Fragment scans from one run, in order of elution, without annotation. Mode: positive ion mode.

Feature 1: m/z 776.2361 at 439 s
high: [266.0257,299.0499,355.0595,356.0603,359.0199]
mid: [223.0476,225.0263,248.0145,284.9943,357.0590,371.0920,429.0809,509.4547,774.4891]

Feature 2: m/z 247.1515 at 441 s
high: [124.0599,148.0625]
mid: [107.0294,125.0632,165.0922]
low: [120.0557,154.0509]

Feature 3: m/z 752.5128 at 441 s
high: [509.4540,510.4559]
mid: [299.2460]
low: [285.2260,511.4590]

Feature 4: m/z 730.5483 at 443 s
high: [126.0278,138.0294,144.0412,168.0432,186.0566,204.0676]
mid: [139.0318,169.0450,187.0578,194.9818,205.0724]
low: [538.5016,686.4433,728.5184]

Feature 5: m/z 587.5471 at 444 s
high: [587.5453]
mid: [437.1836,558.0145,585.5019]
low: [184.8666,251.0667,284.8065,475.9881,559.0170,586.0364]

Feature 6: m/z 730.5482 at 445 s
high: [126.0283,138.0297,144.0416,168.0430,186.0551,194.9840,204.0683]
mid: [84.0121,139.0323,187.0573,205.0692,269.2355,283.2502,437.1886]

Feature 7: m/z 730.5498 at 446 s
high: [126.0285,138.0297,144.0408,168.0430,186.0549,204.0675]
mid: [169.0469,187.0588,194.9835,205.0709,283.2504]
low: [139.0325,686.4426]

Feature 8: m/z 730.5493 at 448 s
high: [126.0277,138.0297,168.0436,186.0559,204.0678]
mid: [139.0325,144.0415,194.9824,205.0732,437.1878]

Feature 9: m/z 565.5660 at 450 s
high: [281.2822,282.2668,310.2996,311.3029]
mid: [190.8857,283.2701,284.2794,295.1411,299.2949,300.3004,309.3169,327.3272,328.3293,565.5646]

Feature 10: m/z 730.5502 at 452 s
high: [126.0278,138.0293,144.0406,168.0435,186.0543,194.9839,204.0680]
mid: [123.0135,139.0342,140.0471,169.0434,196.9746,537.4882,686.4462]

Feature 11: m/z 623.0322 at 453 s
high: [393.9633,455.9828,475.9892,477.9856,540.0038,558.0142,623.0319]
mid: [289.9342,331.9431,351.9514,413.9694,415.9655,457.9813,541.0048]

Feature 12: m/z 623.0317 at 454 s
high: [393.9626,455.9816,475.9887,477.9849,540.0037,558.0159,623.0312]
mid: [289.9297,331.9439,351.9511,413.9699,415.9651,457.9788,541.0046]

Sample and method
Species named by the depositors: Skin microbe isolates
Instrument: impact HD
Preparation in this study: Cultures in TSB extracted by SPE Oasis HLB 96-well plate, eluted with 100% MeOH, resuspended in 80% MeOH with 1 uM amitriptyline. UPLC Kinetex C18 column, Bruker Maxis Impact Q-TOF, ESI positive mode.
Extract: SPE HLB, 100% MeOH elution
Setting: human skin isolate
Medium: TSB
Material: culture extract of skin isolate
Data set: Human Skin Microbiome Isolates
Tags: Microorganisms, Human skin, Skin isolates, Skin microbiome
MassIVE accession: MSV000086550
